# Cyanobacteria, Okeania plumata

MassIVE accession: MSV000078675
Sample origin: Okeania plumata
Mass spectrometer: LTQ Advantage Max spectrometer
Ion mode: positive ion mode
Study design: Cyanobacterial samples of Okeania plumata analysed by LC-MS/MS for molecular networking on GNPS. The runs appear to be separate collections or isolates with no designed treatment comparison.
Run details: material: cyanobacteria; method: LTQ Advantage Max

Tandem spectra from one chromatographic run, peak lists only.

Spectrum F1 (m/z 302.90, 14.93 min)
123.030=8
131.109=13
132.994=13
135.074=20
141.073=8
147.092=25
151.074=27
159.088=12
161.172=43
163.148=15
173.049=9
175.160=13
179.166=42
183.019=8
191.188=24
197.159=24
201.240=16
208.890=21
213.249=26
214.931=11
216.999=10
232.244=32
247.190=27
256.281=11
267.200=14
271.175=20
274.796=9
285.065=100

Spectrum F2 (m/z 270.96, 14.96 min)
92.858=11
105.052=9
106.979=12
125.094=24
129.050=12
147.171=18
150.037=9
157.058=13
160.206=15
170.919=13
172.891=17
182.952=13
186.105=15
187.009=39
200.075=16
201.086=33
211.146=20
217.118=15
227.098=19
228.266=9
229.100=13
238.954=19
241.836=29
243.061=45
253.078=100
256.090=30
262.271=25
269.268=18

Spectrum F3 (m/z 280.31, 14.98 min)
106.945=9
117.078=3
119.036=6
121.027=5
135.068=7
142.040=53
143.019=5
145.116=20
147.105=4
161.018=12
162.995=18
168.193=4
170.019=6
172.153=8
187.995=5
189.092=15
207.124=3
234.217=3
244.156=4
262.113=100

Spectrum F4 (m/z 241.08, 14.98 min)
80.943=7
97.037=8
159.169=7
170.124=8
184.851=6
201.010=11
205.217=41
211.265=7
213.023=27
223.221=100
237.294=17
238.122=42

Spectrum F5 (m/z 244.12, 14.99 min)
97.879=5
105.022=4
116.068=4
173.951=9
184.189=38
186.228=7
198.232=12
212.171=100
216.145=26
220.865=7
225.984=10
228.870=9

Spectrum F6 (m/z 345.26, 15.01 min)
255.174=5
273.255=26
291.218=79
309.164=11
327.036=100
336.101=3

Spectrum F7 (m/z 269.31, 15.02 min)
88.049=8
105.023=11
133.113=7
134.972=6
149.160=15
150.143=7
169.093=9
171.155=9
177.112=20
185.180=17
191.194=12
199.105=11
205.209=27
207.020=6
209.176=25
213.117=15
215.170=9
218.917=12
223.122=15
225.094=22
225.856=18
226.980=29
228.010=7
233.026=7
235.781=7
237.135=71
238.981=9
251.017=100

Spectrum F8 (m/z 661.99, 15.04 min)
333.280=17
335.366=4
349.290=7
351.208=24
352.220=9
452.245=5
545.295=17
546.240=7
563.410=9
564.597=3
591.414=9
625.521=7
634.159=4
643.438=100
644.425=28

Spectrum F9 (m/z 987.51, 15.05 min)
332.183=9
388.226=14
515.175=11
516.181=5
558.199=7
633.319=7
638.521=3
655.259=3
656.342=14
672.254=5
799.213=4
816.406=12
817.324=100
842.421=5
859.975=4
860.590=8
969.457=7

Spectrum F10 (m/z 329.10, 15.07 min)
125.012=6
165.105=6
170.978=8
174.845=8
176.086=7
176.966=9
188.938=10
195.131=7
223.145=19
230.207=7
237.222=10
239.251=7
252.939=26
255.220=19
255.898=20
257.301=7
263.909=13
265.019=12
273.280=87
277.785=11
279.783=8
283.113=9
287.169=11
291.122=21
293.182=31
301.202=11
311.141=100
320.208=13

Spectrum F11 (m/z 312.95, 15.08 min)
91.050=15
137.129=6
148.992=40
179.163=5
180.977=4
199.242=5
204.129=9
204.901=100
211.178=4
216.080=3
240.282=5
253.165=5
254.149=9
267.194=3
268.212=6
269.255=6
271.168=4
275.102=31
276.973=12
283.306=6
284.787=3
291.211=13
294.349=45
295.295=41
299.221=10
304.119=13

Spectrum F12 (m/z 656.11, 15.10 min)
290.301=14
357.030=12
388.319=12
390.145=12
401.832=17
403.049=13
429.877=20
493.656=13
508.231=26
509.216=15
557.268=16
582.460=20
590.561=17
595.552=21
596.231=51
611.394=41
612.569=15
619.767=21
623.411=45
624.649=19
629.432=34
631.029=42
635.246=12
637.312=100
638.220=47
639.579=17
645.739=30
647.977=12

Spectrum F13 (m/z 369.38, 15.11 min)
221.204=11
235.215=4
331.288=18
333.195=100

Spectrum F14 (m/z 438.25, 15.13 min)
305.197=6
323.049=27
392.160=100
420.187=48

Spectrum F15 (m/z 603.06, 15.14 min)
275.291=34
277.284=4
293.199=29
317.278=5
335.117=5
363.193=5
371.335=7
391.345=5
397.377=5
399.379=9
402.366=5
403.193=7
415.285=5
430.855=5
471.501=5
475.161=5
487.362=6
505.199=7
530.329=15
531.382=8
549.389=20
567.401=53
570.450=7
571.327=8
575.519=5
584.727=54
585.383=100
586.237=6

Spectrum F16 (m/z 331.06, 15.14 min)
150.877=3
159.949=3
173.223=3
208.803=5
219.126=7
233.168=3
242.971=12
253.294=9
261.168=3
274.926=21
278.771=5
284.881=6
287.198=9
289.221=7
293.253=9
295.299=12
299.198=18
303.032=3
308.769=4
313.172=100
321.754=15
322.926=5

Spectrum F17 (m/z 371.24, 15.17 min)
221.126=15
333.292=100
335.234=14

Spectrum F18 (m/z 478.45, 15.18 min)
194.096=4
307.255=9
319.212=9
345.350=4
363.208=9
381.299=52
382.359=6
460.349=100
461.311=14

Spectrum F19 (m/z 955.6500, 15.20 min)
565.407=4
566.413=6
651.561=3
652.488=4
765.502=5
766.502=20
767.478=8
792.752=4
793.561=11
794.555=5
867.807=19
868.622=100
869.621=40
870.638=6
878.430=4
895.881=9
896.625=67
897.628=26
898.729=5

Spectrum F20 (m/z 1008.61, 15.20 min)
654.501=33
711.488=26
712.469=21
765.451=16
767.545=86
768.499=36
838.589=16
854.511=38
855.525=22
860.436=16
878.606=16
880.514=25
881.477=18
894.539=21
895.617=24
905.727=16
906.653=18
921.572=49
922.493=32
961.635=100
962.627=78
963.543=43
964.590=15
979.491=32
980.504=46
989.571=72
990.672=46
991.589=42

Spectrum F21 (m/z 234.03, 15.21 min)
94.080=7
105.001=100
122.063=78
130.916=7
162.850=18
164.146=3
172.920=6
174.143=10
179.165=7
180.177=5
212.169=11
219.203=33

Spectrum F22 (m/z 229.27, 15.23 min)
78.934=6
97.110=12
105.061=15
108.064=39
119.040=10
131.058=8
133.110=5
134.862=5
137.135=6
145.112=13
147.173=11
151.050=12
156.049=5
158.861=12
169.048=29
173.093=33
183.097=24
185.139=11
187.028=38
187.882=5
193.240=11
194.210=19
196.939=18
201.191=29
211.132=100
212.132=13
220.116=5
227.756=10

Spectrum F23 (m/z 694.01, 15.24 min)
359.251=13
369.262=7
469.103=11
482.308=10
512.161=7
516.278=7
518.615=8
526.266=9
532.832=11
612.970=14
615.418=9
621.522=10
625.367=9
632.883=7
633.953=13
635.383=8
639.856=10
650.491=10
657.000=34
658.464=18
661.436=17
662.249=12
665.074=7
675.205=47
676.224=100
677.693=10
678.386=8
684.454=27

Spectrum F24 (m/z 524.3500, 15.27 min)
167.132=9
170.127=3
197.938=16
223.245=34
292.011=71
300.216=5
302.132=71
311.942=16
320.085=95
433.977=77
452.251=33
453.311=8
505.527=7
506.208=100

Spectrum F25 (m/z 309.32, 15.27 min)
113.884=5
115.983=100
117.058=40
133.088=3
147.161=4
174.973=13
176.171=24
193.109=7
194.060=15
195.159=3
198.173=6
199.193=3
211.154=4
212.139=5
213.141=11
225.251=3
227.282=5
239.048=3
263.215=38
273.188=7
277.312=5
291.251=82

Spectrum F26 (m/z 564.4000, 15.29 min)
380.245=16
474.307=5
492.271=13
528.360=5
546.284=100
547.288=7

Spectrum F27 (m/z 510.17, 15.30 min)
167.069=8
197.821=9
223.118=29
277.778=6
286.091=4
288.177=33
292.189=57
297.823=14
302.166=28
305.954=12
319.328=4
319.964=73
344.284=5
419.467=9
420.136=79
438.341=33
451.504=3
492.177=100

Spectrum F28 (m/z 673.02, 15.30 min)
314.031=5
347.203=4
348.127=21
370.242=4
371.341=8
404.202=19
502.406=4
504.181=9
505.193=12
511.413=22
536.548=5
540.027=4
574.627=8
576.464=8
585.187=31
586.250=100
586.882=6
594.717=4
600.360=4
611.591=10
612.566=10
613.413=16
623.334=6
627.301=4
640.436=14
641.283=31
654.337=37
655.348=32

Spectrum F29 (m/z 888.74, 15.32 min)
395.155=10
404.044=8
490.447=8
508.819=18
519.327=16
553.181=8
564.184=100
580.322=83
588.515=10
593.568=12
695.353=16
700.250=18
719.246=7
757.892=10
793.210=32
798.451=11
799.145=33
808.275=9
817.259=11
832.825=10
837.801=8
843.659=14
849.149=12
857.361=16
869.721=38
870.347=58
871.539=52
872.616=24

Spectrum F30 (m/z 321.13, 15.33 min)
104.102=5
106.927=4
113.967=7
116.077=27
117.075=10
118.098=6
119.987=92
121.098=41
126.964=4
131.076=9
145.061=4
146.897=3
172.997=25
174.195=24
177.134=35
178.209=10
189.181=7
200.884=5
205.094=7
206.074=4
251.224=10
265.095=11
274.198=11
277.137=6
285.287=5
289.222=8
303.080=100
312.358=5

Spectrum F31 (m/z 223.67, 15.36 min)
97.009=9
98.983=8
105.001=19
107.107=9
108.977=7
110.987=8
119.098=16
124.886=8
131.060=12
135.021=9
137.063=7
138.968=9
141.057=13
145.083=33
147.157=28
149.164=18
153.050=44
163.079=31
167.154=5
168.136=6
177.070=85
178.148=8
179.184=26
181.137=22
187.216=13
191.056=21
195.166=16
205.101=100

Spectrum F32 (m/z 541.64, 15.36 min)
207.142=10
302.099=14
352.202=10
362.377=10
371.209=10
385.752=9
388.424=9
413.390=14
422.052=9
425.496=13
436.523=19
461.830=16
466.889=11
468.329=13
470.170=10
481.312=18
483.535=17
496.276=9
503.529=12
504.869=22
505.554=13
511.531=8
512.682=13
514.252=10
523.374=100
524.469=29
525.338=40
533.204=9

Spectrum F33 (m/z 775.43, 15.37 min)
281.239=15
298.044=4
398.259=4
412.227=37
455.316=3
507.278=4
564.383=100
582.344=93
700.153=5
743.135=3
757.508=11

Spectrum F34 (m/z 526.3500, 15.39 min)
167.200=8
168.139=4
170.161=5
197.877=16
198.932=8
223.137=33
224.092=33
225.223=6
292.198=50
293.140=64
294.233=8
301.087=3
302.134=31
303.200=35
304.265=7
311.909=11
312.929=17
320.011=54
321.005=100
322.075=18
434.373=27
435.088=86
436.142=19
452.331=7
453.272=51
454.404=13
507.206=72
508.272=26

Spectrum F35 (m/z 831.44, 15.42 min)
588.538=3
609.554=5
627.575=5
645.517=15
663.178=32
677.583=3
680.445=5
681.353=57
689.490=3
699.228=97
717.377=87
723.423=7
735.286=100
741.237=12
744.285=10
745.523=6
753.377=71
759.327=24
760.618=4
770.699=4
771.438=27
776.585=6
777.295=26
795.204=56
802.476=5
812.705=20
813.338=92

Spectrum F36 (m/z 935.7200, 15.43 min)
478.339=7
498.427=34
499.490=8
520.524=8
565.398=100
566.496=30
579.437=9
581.383=24
582.492=9
590.529=7
616.388=23
617.533=10
623.457=14
633.501=10
644.331=11
651.462=83
652.578=27
675.612=6
765.449=24
766.535=6
782.526=21
783.604=6
792.449=19
793.444=8
808.396=8
862.365=12
917.368=9
918.642=9

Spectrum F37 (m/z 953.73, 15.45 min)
565.344=8
651.442=6
669.563=4
765.526=23
766.626=9
792.535=13
793.607=7
867.592=100
868.560=44
877.433=3
895.532=66
896.596=28

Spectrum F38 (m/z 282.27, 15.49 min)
115.955=22
167.110=100
235.963=11
263.965=10

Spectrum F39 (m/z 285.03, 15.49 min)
85.065=11
87.976=89
89.014=6
101.998=46
109.048=6
118.939=7
145.036=19
157.000=36
159.154=21
169.097=10
175.127=9
176.855=6
183.112=20
185.190=12
186.863=26
199.153=44
213.227=9
223.074=21
228.136=12
228.969=16
239.043=23
242.905=27
253.051=27
256.148=17
258.310=6
267.314=100
270.282=14
270.918=24

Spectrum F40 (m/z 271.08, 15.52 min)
92.051=3
95.026=6
102.072=8
136.995=4
144.867=7
154.912=5
159.176=8
175.146=5
187.088=9
201.238=12
205.242=5
211.000=16
213.261=3
215.146=9
217.165=4
225.112=6
230.128=6
235.154=6
239.032=63
240.295=100
242.990=14
253.213=27
254.196=25
256.715=10
261.821=5

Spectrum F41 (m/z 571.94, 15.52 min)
241.190=23
255.028=9
330.239=9
331.241=10
355.380=11
368.204=27
385.961=8
387.275=8
491.332=13
495.234=8
496.875=12
497.516=8
499.529=32
500.343=20
511.542=17
514.211=14
516.958=14
532.383=10
534.439=13
535.273=24
539.370=26
540.091=9
543.570=12
546.692=10
549.655=8
553.487=100
554.567=22
562.802=17

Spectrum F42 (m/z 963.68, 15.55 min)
747.342=9
754.437=11
794.480=30
795.651=10
809.615=13
810.558=8
822.529=9
824.510=14
825.608=11
835.881=10
836.502=34
837.571=13
846.563=10
861.610=9
862.569=24
863.486=13
864.512=12
877.458=22
878.446=27
879.755=8
891.489=47
892.537=16
907.621=12
919.620=11
935.609=100
936.697=40
945.553=84
946.647=44

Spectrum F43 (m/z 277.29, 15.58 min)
92.992=18
94.973=13
107.078=22
108.979=19
118.985=8
121.107=40
123.129=7
133.161=11
135.017=83
144.978=14
147.089=11
149.015=71
159.169=16
161.119=11
163.124=28
171.164=8
175.107=12
177.116=11
181.088=13
185.135=9
187.161=9
195.045=17
205.208=11
221.216=20
231.163=14
235.116=13
241.179=39
259.210=100

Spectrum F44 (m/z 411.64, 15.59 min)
173.094=12
178.012=7
204.138=10
237.207=9
266.058=8
273.292=12
275.180=6
314.384=14
318.876=7
323.972=28
338.344=11
339.248=6
351.139=11
352.422=11
354.107=8
363.950=7
368.163=18
369.407=33
373.250=28
374.684=11
375.302=100
376.350=81
377.402=13
382.066=9
393.197=99
394.331=28
402.095=25
403.077=18

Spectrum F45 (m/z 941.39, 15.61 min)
388.095=8
455.359=4
469.485=3
522.428=4
536.486=3
540.343=7
564.151=5
578.133=6
580.431=3
635.422=4
639.416=16
652.710=8
653.679=7
725.412=5
761.603=5
779.516=4
786.210=8
800.325=35
814.360=5
828.309=11
842.407=12
854.754=3
865.873=3
897.496=8
913.351=15
923.458=100

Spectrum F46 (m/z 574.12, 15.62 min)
260.114=22
302.305=41
317.098=19
320.393=19
322.829=27
360.303=34
405.187=41
409.298=36
429.404=34
432.341=32
454.480=21
482.167=39
492.444=38
501.447=71
502.395=88
508.760=23
515.725=21
528.628=31
531.204=21
537.390=57
538.329=73
541.405=60
542.466=33
555.374=72
556.326=100
557.360=77
558.617=29
565.413=41

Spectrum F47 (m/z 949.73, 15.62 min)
526.500=25
579.388=78
580.557=18
593.476=66
594.486=23
602.484=35
604.500=17
609.495=17
645.415=18
649.419=36
661.331=34
665.530=46
666.488=18
679.518=31
721.593=28
779.524=22
794.531=17
806.537=30
822.398=95
823.585=42
836.455=25
850.469=17
863.543=33
877.718=24
921.519=77
922.489=41
931.549=100
932.656=41

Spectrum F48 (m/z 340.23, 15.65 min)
171.059=6
172.087=4
197.197=4
208.869=5
213.194=5
247.129=8
282.335=4
289.095=4
294.157=22
295.024=3
297.252=3
301.888=4
308.354=11
322.304=100
325.119=7
331.138=11

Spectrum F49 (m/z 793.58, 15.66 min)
364.329=6
423.297=86
424.326=19
450.344=10
491.314=16
492.359=4
551.330=13
576.716=5
577.350=25
578.538=5
582.329=43
583.397=13
640.320=35
641.347=10
661.288=19
662.313=8
666.300=100
667.359=33
679.482=10
695.594=7
707.428=71
708.588=21
723.329=22
724.534=6
765.440=29
766.591=14
775.351=18
776.451=8

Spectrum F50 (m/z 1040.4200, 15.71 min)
367.991=7
519.048=7
550.076=8
598.719=10
623.544=20
642.527=3
664.652=11
667.581=16
700.957=6
762.542=6
812.396=5
832.730=6
842.305=4
843.505=10
848.718=14
867.299=17
868.133=3
869.888=6
926.898=9
961.840=3
969.602=5
976.035=9
980.731=6
1007.684=100
1008.820=82
1022.357=23

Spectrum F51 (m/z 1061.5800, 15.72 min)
518.398=7
527.711=6
585.761=7
657.133=13
672.318=9
699.517=7
701.113=9
714.646=5
718.246=22
719.545=46
721.277=100
722.142=5
791.488=7
805.977=8
819.688=22
834.099=14
838.239=15
839.442=8
860.760=10
884.412=12
906.433=14
946.502=7
948.823=7
981.336=5
1008.461=10
1013.493=14
1024.690=9
1030.644=49
